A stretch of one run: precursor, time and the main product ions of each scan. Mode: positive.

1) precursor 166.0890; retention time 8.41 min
strong (>30%): 124.0885
medium (5-30%): 83.0656 84.0473 84.0649 125.0778 125.0878
weak (<5%): 80.9507 84.0274 120.0839 124.0606 126.0776 147.0650 148.1123

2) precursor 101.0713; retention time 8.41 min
strong (>30%): 101.0728
medium (5-30%): 83.0872
weak (<5%): 84.0877 98.0096

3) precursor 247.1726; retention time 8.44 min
strong (>30%): 124.0878
medium (5-30%): 125.0910 148.0959 165.1169 202.8757 206.1441
weak (<5%): 124.0206 130.0429 149.9939 166.0961 188.9965 204.1270

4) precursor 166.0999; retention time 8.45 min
strong (>30%): 124.0883 166.1000
medium (5-30%): 125.0714 125.0899 148.0866
weak (<5%): 81.0437 84.0481 85.0363 107.9669 125.1122 127.0489 149.0762 150.0322 150.0806

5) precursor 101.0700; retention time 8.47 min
strong (>30%): 101.0719
medium (5-30%): 83.0868
weak (<5%): 84.0907

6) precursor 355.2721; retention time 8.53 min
strong (>30%): 80.9461 90.9790 129.0029 133.0900 169.0540 170.0260 199.1474 211.0378 230.1312 235.0750 237.1122 245.1631 254.2035 261.1141 279.1188 284.8071 296.1468 313.1687 353.1968

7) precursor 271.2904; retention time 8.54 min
strong (>30%): 230.1412
medium (5-30%): 110.1063 134.9967 136.0847 148.0850 172.0863 173.0712 182.0971 190.1151 191.1293 210.1299 211.0580 231.1046 231.1418 253.1393

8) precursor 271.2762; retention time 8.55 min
strong (>30%): 230.1374
medium (5-30%): 148.0883 166.0229 214.0729 215.0915 228.8815 230.1091 231.1262 254.0668

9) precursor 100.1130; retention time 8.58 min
strong (>30%): 83.0876 100.1129

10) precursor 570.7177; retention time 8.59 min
strong (>30%): 570.7177
medium (5-30%): 99.0810 115.0735 117.0892 133.0833 165.8398 175.1280 184.8859 191.0236 206.8884 212.1538 215.1413 226.9563 231.0956 243.9397 244.1793 248.1014 252.2658 273.1619 273.1897 284.8222 300.2851 307.1049 450.2766 545.3678 567.8689 568.5669 568.8621

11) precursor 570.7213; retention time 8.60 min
strong (>30%): 570.7175
medium (5-30%): 117.0873 157.0527 157.1212 184.8927 186.1238 190.0162 215.1474 226.9512 233.1764 247.8373 273.1845 291.2036 336.9285 337.1048 342.7775 529.3463 562.9702 567.3516 568.4030 568.5632 569.2183
weak (<5%): 81.0323 270.2832 384.2902 440.9505 513.2365

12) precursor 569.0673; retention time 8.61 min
strong (>30%): 81.0331 107.9595 117.0920 181.0847 186.1253 191.1877 215.1452 230.9908 244.1717 247.8347 255.1617 267.1170 282.2773 288.0751 295.8937 307.1451 313.2108 331.2187 337.0991 352.7933 365.1440 389.2590 409.2516 527.2793 545.3756 546.0065 546.3358 549.4645

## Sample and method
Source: Homo sapiens
Instrument: impact
Study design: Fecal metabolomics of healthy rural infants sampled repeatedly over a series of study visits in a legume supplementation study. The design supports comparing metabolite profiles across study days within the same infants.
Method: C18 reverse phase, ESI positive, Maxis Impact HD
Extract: ethanol-water (9:1)
Time: day 6
Clinical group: healthy
Material: feces
Study: Malawi Legume Study
